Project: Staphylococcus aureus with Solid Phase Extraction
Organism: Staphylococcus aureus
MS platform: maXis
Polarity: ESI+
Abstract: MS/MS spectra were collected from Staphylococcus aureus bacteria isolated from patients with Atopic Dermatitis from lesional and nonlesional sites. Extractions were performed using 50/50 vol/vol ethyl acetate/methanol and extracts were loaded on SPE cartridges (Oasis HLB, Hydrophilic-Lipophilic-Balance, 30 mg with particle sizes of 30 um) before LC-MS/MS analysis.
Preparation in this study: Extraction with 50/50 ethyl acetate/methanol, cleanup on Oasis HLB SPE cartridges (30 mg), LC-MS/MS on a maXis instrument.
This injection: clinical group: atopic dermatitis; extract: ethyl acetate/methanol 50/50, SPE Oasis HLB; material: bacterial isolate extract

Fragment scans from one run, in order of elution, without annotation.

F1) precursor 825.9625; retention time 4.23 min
MZ:
116.073 247.877 288.045 337.894 339.942 356.923 373.187 458.124 474.269 490.759 689.381 695.942 723.306 825.974
rel. int.:
0.16 0.15 0.14 0.16 0.17 0.12 0.21 0.16 0.15 0.12 0.17 0.16 0.13 1.00

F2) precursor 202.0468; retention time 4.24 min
MZ:
126.968 126.991 147.017 167.101 185.022 202.049
rel. int.:
0.19 0.17 0.13 0.17 0.17 1.00

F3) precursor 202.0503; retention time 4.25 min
MZ:
110.015 162.004 163.010 177.987 180.059 185.116 202.051
rel. int.:
0.05 0.16 0.14 0.11 0.05 0.11 1.00

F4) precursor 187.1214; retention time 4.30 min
MZ:
186.129 187.097 187.120
rel. int.:
0.42 0.31 1.00

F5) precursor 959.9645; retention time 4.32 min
MZ:
234.962 243.934 268.130 303.054 344.183 356.137 412.180 433.942 480.993 513.273 717.446 903.977 958.011 959.970
rel. int.:
0.24 0.16 0.13 0.13 0.15 0.18 0.16 0.18 0.22 0.18 0.15 0.20 0.14 1.00

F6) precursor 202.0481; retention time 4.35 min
MZ:
172.958 174.056 177.959 183.911 202.047
rel. int.:
0.10 0.14 0.21 0.07 1.00

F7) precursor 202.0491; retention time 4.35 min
MZ:
169.088 196.993 202.050
rel. int.:
0.10 0.04 1.00

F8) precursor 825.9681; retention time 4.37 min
MZ:
99.049 193.046 247.116 263.907 265.890 315.131 330.911 344.191 432.978 487.166 540.508 566.964 729.935 825.968
rel. int.:
0.23 0.16 0.16 0.15 0.12 0.16 0.14 0.15 0.13 0.22 0.14 0.15 0.14 1.00

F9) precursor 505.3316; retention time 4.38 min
MZ:
177.035 357.192 357.224 444.887 459.996 461.178 464.093 505.332
rel. int.:
0.05 0.03 0.05 0.07 0.04 0.03 0.04 1.00

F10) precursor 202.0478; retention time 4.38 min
MZ:
143.998 165.066 184.128 202.048
rel. int.:
0.19 0.13 0.17 1.00

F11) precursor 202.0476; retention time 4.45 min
MZ:
97.932 105.069 158.015 182.974 183.028 183.081 202.051
rel. int.:
0.19 0.23 0.07 0.20 0.12 0.19 1.00

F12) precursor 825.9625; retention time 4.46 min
MZ:
124.075 243.884 245.887 258.138 285.999 342.931 350.965 370.961 469.910 474.285 581.943 693.951 695.944 823.600
rel. int.:
0.41 0.49 1.00 0.37 0.44 0.38 0.38 0.49 0.40 0.36 0.66 0.50 0.36 0.36

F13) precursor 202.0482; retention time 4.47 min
MZ:
87.029 202.049
rel. int.:
0.16 1.00

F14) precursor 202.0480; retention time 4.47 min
MZ:
119.087 161.160 163.018 177.989 185.110 202.049
rel. int.:
0.11 0.03 0.07 0.11 0.13 1.00

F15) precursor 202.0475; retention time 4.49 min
MZ:
148.023 160.947 202.047
rel. int.:
0.26 0.12 1.00

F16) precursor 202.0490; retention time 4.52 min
MZ:
177.981 202.048
rel. int.:
0.14 1.00

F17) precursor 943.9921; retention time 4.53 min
MZ:
192.074 199.094 319.086 333.196 398.788 554.923 597.965 622.021 672.950 801.352 813.432 857.116 883.896 943.990
rel. int.:
0.08 0.19 0.12 0.12 0.06 0.06 0.07 0.13 0.07 0.14 0.09 0.10 0.07 1.00

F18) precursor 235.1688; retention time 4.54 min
MZ:
153.975 157.087 179.109 206.982 217.200 230.005 235.171
rel. int.:
0.15 0.24 0.15 0.17 0.15 0.21 1.00

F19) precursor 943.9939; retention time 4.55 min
MZ:
83.022 111.044 191.027 217.099 265.268 412.814 431.161 656.757 677.931 806.432 809.043 842.223 884.002 943.986
rel. int.:
0.18 0.12 0.07 0.08 0.11 0.09 0.12 0.11 0.08 0.08 0.07 0.06 0.06 1.00

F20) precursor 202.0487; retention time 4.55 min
MZ:
101.094 128.987 165.156 173.095 182.940 202.046
rel. int.:
0.16 0.14 0.15 0.11 0.14 1.00

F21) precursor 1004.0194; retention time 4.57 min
MZ:
155.067 187.075 198.144 309.090 333.706 497.082 522.779 568.752 759.765 849.396 943.910 943.993 968.094 977.835
rel. int.:
0.13 0.10 0.07 0.11 0.15 0.08 0.08 0.09 0.13 0.12 0.09 1.00 0.07 0.08

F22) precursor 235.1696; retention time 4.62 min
MZ:
179.107
rel. int.:
1.00

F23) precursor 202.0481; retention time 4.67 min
MZ:
87.027 115.979 128.145 159.974 187.130 202.051
rel. int.:
0.19 0.14 0.19 0.22 0.11 1.00

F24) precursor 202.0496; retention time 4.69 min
MZ:
109.028 125.024 141.975 202.052
rel. int.:
0.14 0.12 0.11 1.00

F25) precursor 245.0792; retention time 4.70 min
MZ:
191.178 203.032 245.081
rel. int.:
0.14 1.00 0.77

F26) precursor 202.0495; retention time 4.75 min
MZ:
163.012 177.955 178.969 183.107 202.052
rel. int.:
0.09 0.17 0.21 0.07 1.00

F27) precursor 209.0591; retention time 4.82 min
MZ:
116.076 123.975 153.061 159.104 164.933 167.125 191.101 193.123 209.062
rel. int.:
0.26 0.20 0.14 0.08 0.14 0.18 0.11 0.29 1.00

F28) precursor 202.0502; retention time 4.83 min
MZ:
88.015 158.939 161.092 202.049
rel. int.:
0.18 0.05 0.15 1.00

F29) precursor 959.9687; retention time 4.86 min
MZ:
125.054 190.041 245.190 259.052 313.172 325.162 335.898 569.218 664.211 719.072 795.790 841.031 902.059 957.992
rel. int.:
0.89 0.57 0.82 1.00 0.57 0.77 0.71 0.98 0.79 0.54 0.84 0.86 0.89 1.00

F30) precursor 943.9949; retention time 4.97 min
MZ:
205.105 381.175 430.800 519.250 522.230 536.023 584.823 750.785 823.964 837.031 867.058 867.373 917.964 944.004
rel. int.:
0.13 0.13 0.10 0.07 0.11 0.14 0.09 0.12 0.09 0.11 0.08 0.09 0.09 1.00

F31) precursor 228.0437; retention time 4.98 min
MZ:
186.950 195.132 228.044
rel. int.:
0.13 0.13 1.00

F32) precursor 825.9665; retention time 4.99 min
MZ:
247.889 345.015 375.127 392.073 400.077 421.698 449.915 454.191 481.117 487.952 693.946 710.088 766.023 825.957
rel. int.:
0.16 0.20 0.14 0.17 0.16 0.25 0.21 0.24 0.19 0.14 0.19 0.27 0.25 1.00

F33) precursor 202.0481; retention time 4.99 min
MZ:
134.168 168.846 202.047
rel. int.:
0.22 0.08 1.00

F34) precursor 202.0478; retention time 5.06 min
MZ:
135.092 184.180 202.050
rel. int.:
0.08 0.22 1.00

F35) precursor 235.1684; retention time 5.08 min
MZ:
82.945 135.045 142.995 157.079 179.105 212.972
rel. int.:
0.64 0.48 0.36 1.00 0.98 0.26

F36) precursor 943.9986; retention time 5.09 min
MZ:
237.086 288.898 370.799 525.763 591.047 591.611 600.047 659.596 742.820 941.069 943.991
rel. int.:
0.18 0.12 0.09 0.03 0.09 0.04 0.04 0.03 0.09 0.05 1.00

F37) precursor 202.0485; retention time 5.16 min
MZ:
99.045 149.129 177.968 202.045
rel. int.:
0.16 0.27 0.12 1.00

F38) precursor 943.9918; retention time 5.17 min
MZ:
195.093 272.922 339.824 463.004 497.807 504.135 608.040 691.929 696.771 715.772 779.332 811.820 880.944 943.991
rel. int.:
0.05 0.08 0.03 0.06 0.10 0.08 0.03 0.05 0.03 0.03 0.06 0.03 0.04 1.00

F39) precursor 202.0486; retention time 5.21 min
MZ:
87.034 187.334 202.047
rel. int.:
0.20 0.06 1.00

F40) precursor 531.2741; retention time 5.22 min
MZ:
111.046 118.078 119.085 120.096 133.066 134.063 135.084 217.125 237.161 247.132 263.129 309.118 397.195 531.278
rel. int.:
0.11 0.13 1.00 0.13 0.21 0.20 0.13 0.14 0.13 0.16 0.20 0.13 0.21 0.40

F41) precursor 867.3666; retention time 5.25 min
MZ:
272.877 299.195 356.892 414.886 437.192 452.230 453.054 453.168 454.171 455.163 456.157 825.115 845.011 863.989
rel. int.:
0.02 0.02 0.04 0.03 0.09 0.04 0.02 1.00 0.34 0.10 0.03 0.04 0.03 0.03

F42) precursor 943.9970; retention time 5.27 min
MZ:
204.791 238.850 335.158 396.722 448.832 488.699 496.976 511.285 527.189 530.010 560.528 747.026 905.877 943.997
rel. int.:
0.04 0.10 0.07 0.07 0.15 0.12 0.11 0.10 0.20 0.15 0.13 0.14 0.13 1.00

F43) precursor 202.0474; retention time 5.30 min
MZ:
179.882 183.032 200.205 202.051
rel. int.:
0.09 0.18 0.13 1.00

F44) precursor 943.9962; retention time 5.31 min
MZ:
133.083 217.110 302.117 400.091 467.976 665.165 666.671 684.969 767.471 801.886 859.138 938.072 943.986
rel. int.:
0.13 0.11 0.04 0.06 0.05 0.10 0.06 0.05 0.07 0.09 0.13 0.04 1.00

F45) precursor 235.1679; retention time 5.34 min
MZ:
114.460 179.110 193.081 225.639
rel. int.:
0.25 0.27 1.00 0.25

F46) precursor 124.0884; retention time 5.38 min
MZ:
113.959 124.087
rel. int.:
0.13 1.00

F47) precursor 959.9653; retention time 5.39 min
MZ:
83.025 230.856 244.882 337.108 365.029 386.924 444.202 518.948 855.221 917.984 919.173 920.882 958.003 959.969
rel. int.:
0.19 0.12 0.15 0.12 0.12 0.16 0.11 0.18 0.16 0.12 0.21 0.17 0.27 1.00

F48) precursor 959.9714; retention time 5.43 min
MZ:
155.071 263.946 372.100 453.166 469.164 523.898 557.085 772.981 884.164 917.789 920.907 939.516 957.983 959.963
rel. int.:
0.14 0.14 0.17 0.18 0.17 0.13 0.15 0.10 0.13 0.14 0.12 0.10 0.14 1.00

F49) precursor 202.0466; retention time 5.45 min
MZ:
97.025 101.968 156.941 162.009 177.983 202.048
rel. int.:
0.08 0.09 0.11 0.07 0.07 1.00

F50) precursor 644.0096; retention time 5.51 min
MZ:
109.101 151.076 240.002 359.231 380.963 396.051 418.885 466.743 467.038 467.224 598.318 644.002
rel. int.:
0.18 0.14 0.15 0.14 0.09 0.17 0.08 0.12 0.05 0.05 0.06 1.00

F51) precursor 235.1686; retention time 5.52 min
MZ:
188.160 190.989 235.169
rel. int.:
0.06 0.05 1.00

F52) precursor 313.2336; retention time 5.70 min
MZ:
195.129 233.227 239.159 246.986 269.299 295.177 313.232
rel. int.:
0.13 0.13 0.19 0.24 0.12 0.10 1.00

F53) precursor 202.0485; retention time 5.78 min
MZ:
113.062 202.046
rel. int.:
0.16 1.00

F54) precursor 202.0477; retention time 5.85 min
MZ:
87.029 183.185 202.051
rel. int.:
0.11 0.10 1.00

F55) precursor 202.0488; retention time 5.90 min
MZ:
159.077 202.049
rel. int.:
0.14 1.00

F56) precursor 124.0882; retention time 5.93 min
MZ:
123.092 124.037 124.067 124.087
rel. int.:
0.09 0.26 0.26 1.00

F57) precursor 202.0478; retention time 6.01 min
MZ:
201.974 202.049
rel. int.:
0.11 1.00

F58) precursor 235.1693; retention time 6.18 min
MZ:
163.083 173.921 193.000 198.991 235.168
rel. int.:
0.13 0.05 0.11 0.12 1.00

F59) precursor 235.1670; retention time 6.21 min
MZ:
124.090 180.110
rel. int.:
1.00 0.95

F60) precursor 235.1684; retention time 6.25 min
MZ:
167.054 235.168
rel. int.:
0.20 1.00

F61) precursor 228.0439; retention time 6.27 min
MZ:
158.962 228.044
rel. int.:
0.15 1.00

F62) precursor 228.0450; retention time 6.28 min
MZ:
82.027 90.966 131.113 155.972 203.969 228.043
rel. int.:
0.16 0.21 0.16 0.15 0.04 1.00

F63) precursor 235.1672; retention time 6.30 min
MZ:
97.974 192.962 217.203 228.966 235.166
rel. int.:
0.23 0.06 0.19 0.19 1.00

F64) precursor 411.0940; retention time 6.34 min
MZ:
216.924 240.150 263.136 263.956 296.255 371.966 386.233 393.330 411.093
rel. int.:
0.13 0.07 0.16 0.08 0.17 0.09 0.11 0.15 1.00

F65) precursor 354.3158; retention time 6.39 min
MZ:
117.073 141.113 147.082 226.965 249.209 281.082 306.914 313.277 314.295 331.301 332.302 333.318 339.274 354.316
rel. int.:
0.13 0.10 0.14 0.15 0.10 0.16 0.11 0.13 0.10 0.87 0.27 0.15 0.10 1.00

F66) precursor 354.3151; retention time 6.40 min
MZ:
95.018 147.086 295.224 295.289 310.197 313.295 327.009 331.298 332.285 332.318 332.722 333.306 346.769 354.318
rel. int.:
0.08 0.08 0.05 0.05 0.03 0.20 0.06 0.23 0.05 0.06 0.03 0.10 0.02 1.00

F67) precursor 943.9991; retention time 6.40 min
MZ:
217.080 243.038 281.130 385.056 400.917 421.793 467.000 525.638 593.192 737.023 883.025 904.978 944.008
rel. int.:
0.12 0.15 0.13 0.18 0.15 0.05 0.11 0.20 0.13 0.04 0.08 0.11 1.00

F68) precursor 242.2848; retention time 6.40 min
MZ:
99.078 173.153 207.137
rel. int.:
1.00 0.96 0.81

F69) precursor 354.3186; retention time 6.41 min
MZ:
80.948 97.047 99.060 123.119 222.058 230.142 241.165 313.294 331.299 332.271 332.304 333.306 349.314 354.317
rel. int.:
0.07 0.16 0.11 0.08 0.09 0.09 0.11 0.11 1.00 0.09 0.28 0.07 0.13 0.55

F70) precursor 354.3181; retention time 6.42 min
MZ:
88.029 117.071 132.987 135.082 293.160 296.295 313.298 327.008 331.299 332.301 333.297 349.315 352.151 354.320
rel. int.:
0.15 0.16 0.15 0.27 0.22 0.15 0.34 0.17 0.89 0.46 0.14 0.22 0.19 1.00

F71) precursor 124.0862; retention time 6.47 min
MZ:
81.068 124.088
rel. int.:
0.17 1.00

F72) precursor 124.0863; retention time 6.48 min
MZ:
123.082 124.033 124.088
rel. int.:
0.09 0.15 1.00

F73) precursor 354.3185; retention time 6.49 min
MZ:
77.006 99.062 113.079 121.062 139.153 205.131 254.130 254.864 272.247 313.297 314.300 331.301 332.310 354.319
rel. int.:
0.20 0.18 0.16 0.18 0.23 0.19 0.14 0.14 0.14 0.19 0.14 0.49 0.14 1.00

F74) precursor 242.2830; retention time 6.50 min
MZ:
202.174 242.286
rel. int.:
0.17 1.00

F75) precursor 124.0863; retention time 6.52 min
MZ:
80.032 83.712 124.087
rel. int.:
0.04 0.04 1.00

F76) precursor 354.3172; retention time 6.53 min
MZ:
97.098 113.077 114.073 167.180 216.117 233.186 292.014 298.078 313.298 314.258 331.261 331.301 332.305 354.320
rel. int.:
0.11 0.06 0.09 0.10 0.10 0.07 0.11 0.07 0.15 0.10 0.13 1.00 0.32 0.40

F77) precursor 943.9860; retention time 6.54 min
MZ:
341.141 361.006 488.046 508.978 536.615 548.981 574.823 713.223 768.481 772.355 826.465 924.915 941.225 943.974
rel. int.:
0.16 0.19 0.10 0.19 0.12 0.15 0.06 0.12 0.11 0.18 0.15 0.08 0.09 1.00

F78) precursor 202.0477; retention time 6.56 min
MZ:
83.087 140.940 153.952 163.146 178.961 179.938 202.050
rel. int.:
0.10 0.04 0.15 0.04 0.07 0.14 1.00

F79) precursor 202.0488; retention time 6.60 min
MZ:
87.029 126.054 155.036 159.968 160.983 161.962 177.959 182.041 202.048
rel. int.:
0.09 0.05 0.12 0.24 0.04 0.13 0.09 0.13 1.00

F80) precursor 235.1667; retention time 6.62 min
MZ:
90.974 105.058 151.940 151.983 217.088 235.167
rel. int.:
0.15 0.05 0.16 0.09 0.11 1.00

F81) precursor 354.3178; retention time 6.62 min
MZ:
77.005 131.093 151.149 165.093 222.051 230.139 289.258 313.292 315.188 329.303 331.300 333.002 349.315 354.320
rel. int.:
0.24 0.14 0.13 0.14 0.21 0.18 0.11 0.10 0.13 0.10 1.00 0.15 0.12 0.58

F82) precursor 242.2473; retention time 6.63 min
MZ:
186.185 242.248
rel. int.:
0.02 1.00

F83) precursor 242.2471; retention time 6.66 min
MZ:
183.021 242.246
rel. int.:
0.10 1.00

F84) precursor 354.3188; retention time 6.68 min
MZ:
85.100 97.050 113.078 131.094 147.086 237.207 247.212 283.174 313.287 331.250 331.302 332.310 333.266 354.317
rel. int.:
0.18 0.18 0.14 0.13 0.28 0.13 0.17 0.13 0.22 0.16 1.00 0.19 0.16 0.57

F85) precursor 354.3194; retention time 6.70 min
MZ:
113.053 121.059 147.085 155.178 230.139 242.031 281.229 309.160 322.297 331.297 332.306 349.320 350.319 354.321
rel. int.:
0.11 0.17 0.12 0.13 0.20 0.18 0.15 0.13 0.13 1.00 0.54 0.16 0.16 0.69

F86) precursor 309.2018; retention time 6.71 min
MZ:
93.069 143.013 248.144 270.278 292.204 309.200
rel. int.:
0.20 0.18 0.12 0.16 0.12 1.00

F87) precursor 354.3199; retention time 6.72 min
MZ:
113.081 124.073 147.082 148.083 178.984 231.202 267.069 293.139 309.100 309.165 314.296 331.304 332.312 354.318
rel. int.:
0.08 0.13 0.11 0.05 0.20 0.13 0.20 0.13 0.14 0.07 0.09 1.00 0.31 0.62

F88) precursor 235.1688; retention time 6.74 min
MZ:
182.375 231.482 235.168
rel. int.:
0.05 0.17 1.00

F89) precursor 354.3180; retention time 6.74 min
MZ:
95.018 101.041 119.053 147.084 225.201 240.213 275.234 313.261 313.295 324.323 331.303 332.311 349.321 354.317
rel. int.:
0.13 0.09 0.16 0.13 0.18 0.13 0.09 0.10 0.20 0.12 1.00 0.51 0.17 0.79

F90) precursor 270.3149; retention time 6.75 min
MZ:
109.101 210.901 220.886
rel. int.:
1.00 0.95 0.76

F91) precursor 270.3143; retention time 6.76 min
MZ:
247.221 270.316
rel. int.:
0.06 1.00
